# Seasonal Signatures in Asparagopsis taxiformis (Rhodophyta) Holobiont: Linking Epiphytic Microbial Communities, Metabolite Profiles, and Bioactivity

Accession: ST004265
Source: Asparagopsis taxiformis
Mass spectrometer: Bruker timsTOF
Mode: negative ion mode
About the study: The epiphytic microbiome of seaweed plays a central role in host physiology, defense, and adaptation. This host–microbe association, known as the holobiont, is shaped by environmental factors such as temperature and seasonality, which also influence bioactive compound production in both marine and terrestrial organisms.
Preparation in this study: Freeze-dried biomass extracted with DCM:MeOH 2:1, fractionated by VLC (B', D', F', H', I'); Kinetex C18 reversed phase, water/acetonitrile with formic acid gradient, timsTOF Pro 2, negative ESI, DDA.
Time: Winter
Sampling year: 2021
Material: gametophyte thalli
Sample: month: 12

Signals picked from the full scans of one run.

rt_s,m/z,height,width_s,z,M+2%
578,701.4427,4.6e3,15,1,-
578,720.2950,3.1e3,11,-,-
580,602.4464,3.7e3,7,-,-
580,884.5252,2.1e3,12,-,-
580,837.5163,2.0e3,14,-,-
580,311.1178,1.1e3,11,-,-
582,857.5059,1.8e3,9,-,-
584,637.4329,4.4e3,7,-,-
584,817.5137,3.7e3,7,-,-
584,457.3326,3.4e3,9,-,-
584,625.5589,3.4e3,11,-,-
584,221.1545,3.1e3,16,-,-
584,845.5054,2.3e3,14,-,-
584,831.4899,1.7e3,16,-,-
584,383.1754,1.2e3,20,-,-
586,463.3792,3.6e3,7,-,-
586,517.3898,3.3e3,7,-,-
586,839.5496,1.4e3,13,-,-
587,505.3329,2.7e3,12,-,-
591,628.4610,1.7e3,13,-,-
593,332.2968,3.3e3,16,-,-
593,537.3065,1.8e3,7,-,-
595,405.0367,3.0e3,15,-,-
595,488.2577,3.0e3,7,-,-
595,680.3187,2.7e3,16,-,-
595,612.2723,2.7e3,7,-,-
595,536.2955,2.0e3,11,-,-
595,465.3588,1.4e3,32,-,-
597,523.3486,4.0e3,7,-,-
597,556.3015,3.6e3,18,-,-
597,341.2233,3.3e3,7,-,-
597,666.3031,3.2e3,18,1,-
597,305.0036,1.9e3,11,-,-
602,361.2546,3.0e3,7,-,-
602,845.5068,1.8e3,13,-,-
604,639.5756,3.4e3,13,-,-
604,719.4856,2.2e3,15,-,-
606,429.3378,4.0e3,8,-,-
606,897.5377,3.8e3,32,-,-
606,883.5211,3.8e3,19,1,-
606,778.5332,2.8e3,8,-,-
606,441.3716,2.4e3,13,-,-
608,718.5107,2.5e3,15,-,-
608,764.5159,2.2e3,15,-,-
608,239.0608,1.8e3,9,-,-
608,536.3827,1.7e3,22,-,-
610,807.5256,1.5e3,11,-,-
611,574.4322,3.6e3,11,-,-
611,345.2810,2.6e3,22,-,-
613,588.4482,2.6e3,13,-,-
613,279.2336,2.1e3,49,-,-
613,867.5471,1.9e3,47,-,-
615,328.2860,2.6e3,9,-,-
615,704.5711,1.8e3,39,-,-
617,452.2949,3.6e3,113,-,-
617,451.4523,2.9e3,134,-,-
617,431.3523,2.4e3,8,-,-
619,455.3532,4.1e3,9,-,-
619,803.4943,3.8e3,9,1,-
619,789.4784,3.6e3,11,1,-
619,603.4660,2.4e3,26,-,-
619,613.4479,2.1e3,21,-,-
619,719.4534,1.7e3,11,-,-
621,843.5468,2.1e3,11,-,-
621,395.3530,1.9e3,15,-,-
621,467.3743,1.6e3,8,-,-
621,659.4860,1.4e3,13,-,-
623,483.4169,4.1e3,8,-,-
623,681.4814,2.8e3,8,-,-
623,555.3102,1.2e3,15,-,-
625,647.4560,3.2e3,8,-,-
625,171.1029,1.4e3,23,-,-
627,657.4747,4.0e3,9,-,-
627,911.5527,3.5e3,13,1,-
627,683.4925,2.6e3,8,-,-
627,496.2825,2.4e3,17,-,-
627,678.2786,2.0e3,13,-,-
627,720.3213,2.0e3,13,-,-
628,677.2805,2.1e3,30,-,-
628,476.2764,2.1e3,21,-,-
628,405.0373,2.0e3,8,-,-
628,378.2967,1.3e3,30,-,-
630,699.4228,3.5e3,8,-,-
630,332.2953,2.4e3,19,-,-
630,739.4707,2.2e3,26,-,-
630,735.4465,2.0e3,15,-,-
630,603.4431,1.7e3,21,-,-
630,556.3025,1.2e3,8,-,-
632,539.4326,2.6e3,8,-,-
632,503.4113,2.1e3,9,-,-
632,367.2629,1.3e3,26,-,-
634,507.3698,2.9e3,21,-,-
634,489.3933,1.7e3,8,-,-
636,633.4375,4.1e3,8,-,-
636,457.3696,2.1e3,8,-,-
636,465.3585,2.0e3,19,-,-
636,352.2055,1.3e3,28,-,-
636,562.4500,1.1e3,21,-,-
638,853.5352,1.5e3,49,-,-
638,264.8196,1.4e3,43,-,-
